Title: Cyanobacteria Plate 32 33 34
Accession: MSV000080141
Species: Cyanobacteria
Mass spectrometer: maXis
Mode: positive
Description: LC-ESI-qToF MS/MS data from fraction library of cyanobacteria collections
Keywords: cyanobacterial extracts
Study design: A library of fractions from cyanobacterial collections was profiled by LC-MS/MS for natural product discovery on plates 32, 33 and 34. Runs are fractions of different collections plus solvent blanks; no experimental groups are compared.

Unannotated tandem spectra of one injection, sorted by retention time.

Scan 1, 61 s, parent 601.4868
164.986 <21> | 165.983 <7> | 179.002 <34> | 180.001 <8> | 180.981 <21> | 181.983 <6>
182.995 <6> | 194.997 <40> | 195.997 <6> | 196.976 <17> | 197.011 <22> | 198.010 <6>
198.991 <14> | 210.991 <13> | 213.007 <24> | 214.985 <22> | 229.002 <31> | 230.002 <8>
232.997 <5> | 247.012 <6> | 267.089 <8> | 601.486 <100>

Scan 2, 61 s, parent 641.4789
121.014 <33> | 122.016 <7> | 137.009 <26> | 153.004 <17> | 164.988 <7> | 171.014 <17>
179.001 <13> | 183.012 <18> | 197.009 <6> | 199.006 <24> | 201.022 <15> | 213.003 <10>
229.001 <15> | 285.118 <7> | 391.309 <9> | 601.487 <35> | 602.484 <16> | 603.486 <13>
604.490 <7> | 621.491 <37> | 622.495 <10> | 641.479 <100>

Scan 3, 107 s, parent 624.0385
204.976 <3> | 269.933 <3> | 288.937 <3> | 289.948 <3> | 291.937 <5> | 331.956 <4>
333.949 <4> | 351.960 <3> | 393.968 <8> | 394.967 <4> | 413.976 <4> | 415.972 <4>
455.987 <4> | 475.994 <4> | 477.987 <12> | 519.996 <4> | 540.004 <16> | 541.004 <2>
558.013 <8> | 559.023 <3> | 622.028 <100> | 624.038 <6>

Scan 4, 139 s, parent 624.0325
186.962 <4> | 246.919 <3> | 270.979 <3> | 288.937 <3> | 289.942 <3> | 329.953 <3>
331.955 <3> | 351.959 <6> | 371.962 <5> | 393.964 <10> | 413.978 <4> | 415.968 <3>
433.984 <4> | 455.989 <4> | 475.991 <10> | 477.002 <3> | 477.986 <12> | 540.006 <11>
558.012 <6> | 559.025 <3> | 622.028 <100> | 624.036 <3>

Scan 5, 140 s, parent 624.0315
247.935 <4> | 269.938 <3> | 285.951 <4> | 287.949 <6> | 289.943 <3> | 292.930 <4>
329.958 <5> | 331.950 <10> | 351.965 <3> | 393.971 <6> | 394.971 <3> | 413.977 <5>
415.976 <5> | 455.985 <7> | 457.978 <7> | 475.998 <3> | 477.987 <14> | 540.004 <18>
558.015 <6> | 559.029 <3> | 622.030 <100> | 624.038 <3>

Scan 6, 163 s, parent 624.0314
208.969 <4> | 224.977 <4> | 227.925 <3> | 247.936 <3> | 289.943 <9> | 291.943 <4>
331.949 <11> | 337.103 <4> | 373.962 <4> | 393.968 <9> | 395.961 <3> | 413.973 <5>
455.989 <5> | 475.994 <8> | 477.990 <8> | 540.001 <14> | 541.008 <4> | 558.015 <9>
559.016 <3> | 620.926 <3> | 622.029 <100> | 624.030 <7>

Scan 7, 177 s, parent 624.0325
268.991 <5> | 287.949 <3> | 289.944 <3> | 290.005 <4> | 290.933 <7> | 292.923 <5>
329.961 <3> | 331.951 <4> | 349.966 <5> | 351.964 <5> | 391.973 <4> | 393.968 <4>
413.971 <4> | 414.980 <3> | 455.986 <10> | 475.994 <4> | 477.987 <7> | 540.007 <19>
541.015 <4> | 558.023 <6> | 559.024 <3> | 622.029 <100>

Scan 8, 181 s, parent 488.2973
470.295 <9> | 488.297 <100>

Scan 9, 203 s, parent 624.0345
168.097 <4> | 186.960 <3> | 245.929 <3> | 248.005 <3> | 291.937 <9> | 292.926 <4>
331.954 <10> | 393.973 <10> | 395.963 <3> | 413.977 <5> | 414.964 <3> | 415.974 <15>
455.987 <9> | 457.990 <4> | 476.000 <9> | 477.990 <5> | 540.005 <16> | 541.012 <4>
558.013 <5> | 622.030 <100> | 624.029 <5>

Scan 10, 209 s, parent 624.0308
188.010 <3> | 247.932 <3> | 269.934 <4> | 274.934 <4> | 309.956 <4> | 311.946 <7>
331.951 <8> | 353.968 <3> | 373.964 <3> | 393.972 <9> | 411.983 <3> | 413.977 <8>
415.966 <3> | 455.980 <11> | 475.991 <4> | 477.986 <11> | 478.978 <3> | 540.006 <11>
541.002 <3> | 558.014 <8> | 622.030 <100> | 624.033 <4>

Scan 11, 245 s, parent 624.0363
168.000 <6> | 248.981 <5> | 311.950 <3> | 331.950 <9> | 351.955 <7> | 393.968 <9>
413.983 <4> | 414.980 <6> | 415.976 <3> | 475.991 <7> | 477.990 <9> | 478.992 <6>
540.004 <17> | 558.016 <9> | 622.029 <100> | 624.035 <7>

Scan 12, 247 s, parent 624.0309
245.938 <4> | 269.996 <5> | 331.951 <4> | 351.963 <8> | 393.967 <6> | 395.963 <4>
413.975 <7> | 415.965 <5> | 416.995 <5> | 455.983 <8> | 475.990 <7> | 477.988 <8>
540.004 <9> | 541.012 <4> | 558.016 <10> | 622.030 <100>

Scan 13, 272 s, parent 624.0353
204.972 <5> | 207.983 <3> | 227.924 <5> | 247.932 <5> | 274.936 <3> | 287.947 <5>
289.945 <5> | 329.955 <4> | 331.951 <5> | 351.956 <4> | 373.963 <5> | 393.971 <8>
395.974 <4> | 413.985 <7> | 455.988 <5> | 475.991 <5> | 477.989 <7> | 540.008 <7>
541.006 <5> | 558.014 <15> | 622.029 <100> | 624.044 <4>

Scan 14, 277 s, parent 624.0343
245.941 <3> | 247.930 <4> | 267.945 <5> | 329.950 <3> | 331.955 <3> | 351.967 <5>
393.968 <10> | 411.990 <3> | 415.982 <4> | 455.990 <5> | 475.997 <6> | 540.004 <16>
558.019 <3> | 622.030 <100> | 624.030 <11>

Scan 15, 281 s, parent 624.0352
232.922 <3> | 289.944 <4> | 331.959 <5> | 337.104 <5> | 393.970 <6> | 413.972 <6>
415.971 <6> | 475.997 <3> | 477.990 <5> | 479.003 <4> | 540.005 <10> | 558.011 <3>
622.028 <100>

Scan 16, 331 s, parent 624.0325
269.937 <6> | 309.953 <4> | 311.946 <4> | 331.949 <5> | 337.108 <4> | 351.960 <7>
373.964 <4> | 413.975 <3> | 415.973 <4> | 455.993 <3> | 475.994 <10> | 477.987 <7>
540.001 <14> | 541.003 <3> | 558.015 <4> | 621.950 <3> | 622.028 <100> | 624.025 <5>

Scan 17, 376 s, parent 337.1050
177.122 <12> | 337.105 <100>

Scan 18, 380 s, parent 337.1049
177.123 <6> | 335.125 <12> | 335.215 <4> | 337.105 <100>

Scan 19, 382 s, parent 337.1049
177.123 <5> | 207.098 <13> | 233.142 <6> | 335.133 <4> | 337.105 <100>

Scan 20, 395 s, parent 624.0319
252.939 <4> | 269.939 <4> | 287.955 <4> | 307.152 <3> | 331.947 <6> | 351.959 <6>
393.974 <4> | 415.966 <3> | 475.993 <6> | 479.972 <6> | 540.007 <13> | 541.008 <6>
558.017 <8> | 622.030 <100>

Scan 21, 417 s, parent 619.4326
246.920 <27> | 290.928 <26> | 311.942 <39> | 351.959 <50> | 393.972 <53> | 413.978 <48>
477.993 <52> | 493.998 <30> | 495.996 <25> | 539.998 <100> | 619.440 <92>

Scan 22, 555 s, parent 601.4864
164.983 <14> | 165.987 <5> | 179.000 <20> | 180.981 <20> | 183.020 <5> | 194.996 <23>
196.976 <11> | 197.010 <23> | 198.990 <15> | 199.986 <8> | 210.992 <10> | 211.995 <9>
213.007 <34> | 214.004 <19> | 214.988 <20> | 215.987 <15> | 229.002 <42> | 247.012 <9>
248.012 <5> | 267.098 <9> | 584.483 <8> | 601.488 <100>

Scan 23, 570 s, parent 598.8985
164.988 <26> | 179.003 <52> | 180.979 <60> | 182.994 <40> | 194.995 <55> | 197.011 <39>
198.012 <27> | 198.989 <63> | 210.989 <68> | 213.006 <88> | 214.982 <24> | 215.986 <27>
229.002 <100> | 229.998 <25> | 232.995 <30> | 247.017 <25> | 249.072 <46> | 263.095 <20>
281.102 <33> | 365.136 <20> | 577.567 <18> | 598.899 <21>

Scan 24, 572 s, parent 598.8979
164.984 <30> | 179.000 <86> | 180.002 <16> | 180.979 <17> | 182.993 <23> | 194.996 <57>
196.974 <25> | 197.013 <51> | 198.990 <36> | 210.992 <42> | 211.999 <15> | 213.004 <22>
214.984 <48> | 229.000 <100> | 230.000 <16> | 232.997 <18> | 247.010 <15> | 265.072 <23>
267.091 <36> | 365.138 <25> | 366.141 <18>

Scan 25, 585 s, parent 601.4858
164.987 <17> | 179.001 <29> | 180.001 <7> | 180.980 <17> | 182.977 <7> | 194.995 <32>
195.996 <10> | 196.975 <16> | 197.011 <29> | 197.976 <5> | 198.989 <16> | 210.992 <11>
213.007 <18> | 214.009 <6> | 214.987 <15> | 217.002 <5> | 229.002 <37> | 231.003 <6>
247.011 <10> | 267.095 <5> | 281.109 <6> | 601.486 <100>

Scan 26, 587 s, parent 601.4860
164.985 <15> | 165.987 <6> | 179.001 <36> | 179.999 <7> | 180.980 <21> | 181.980 <7>
182.999 <8> | 194.995 <41> | 195.996 <6> | 196.976 <15> | 197.010 <27> | 198.991 <28>
210.990 <15> | 213.007 <19> | 214.006 <10> | 214.986 <25> | 229.002 <34> | 230.002 <11>
247.014 <10> | 248.993 <6> | 267.086 <10> | 601.483 <100>

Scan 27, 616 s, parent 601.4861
164.986 <23> | 179.001 <27> | 180.002 <7> | 180.981 <17> | 182.996 <7> | 194.997 <36>
195.995 <7> | 196.975 <13> | 197.012 <24> | 198.011 <5> | 198.992 <15> | 210.992 <15>
213.008 <39> | 214.004 <11> | 214.986 <26> | 229.002 <34> | 230.002 <14> | 230.997 <9>
232.994 <5> | 247.009 <9> | 267.088 <8> | 601.484 <100>

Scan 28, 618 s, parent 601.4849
164.985 <31> | 179.002 <49> | 180.001 <9> | 180.981 <16> | 194.996 <31> | 195.996 <8>
196.974 <10> | 197.011 <27> | 198.991 <24> | 210.991 <11> | 213.007 <24> | 214.005 <7>
214.985 <40> | 229.002 <43> | 230.000 <7> | 230.986 <8> | 231.009 <8> | 232.998 <7>
247.009 <14> | 249.077 <6> | 267.093 <8> | 601.485 <100>

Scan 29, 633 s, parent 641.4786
137.008 <10> | 153.001 <12> | 171.012 <8> | 199.008 <17> | 200.980 <6> | 213.004 <8>
601.484 <24> | 602.488 <9> | 603.482 <9> | 604.485 <10> | 605.476 <6> | 622.487 <7>
641.478 <100>

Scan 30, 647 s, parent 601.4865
164.984 <21> | 178.999 <62> | 180.002 <8> | 180.981 <22> | 181.978 <10> | 194.995 <39>
195.992 <12> | 196.977 <23> | 197.012 <37> | 198.008 <7> | 198.992 <19> | 210.990 <21>
211.991 <6> | 213.006 <24> | 214.008 <12> | 214.986 <23> | 229.003 <28> | 230.005 <10>
231.006 <9> | 247.012 <16> | 248.012 <6> | 601.486 <100>
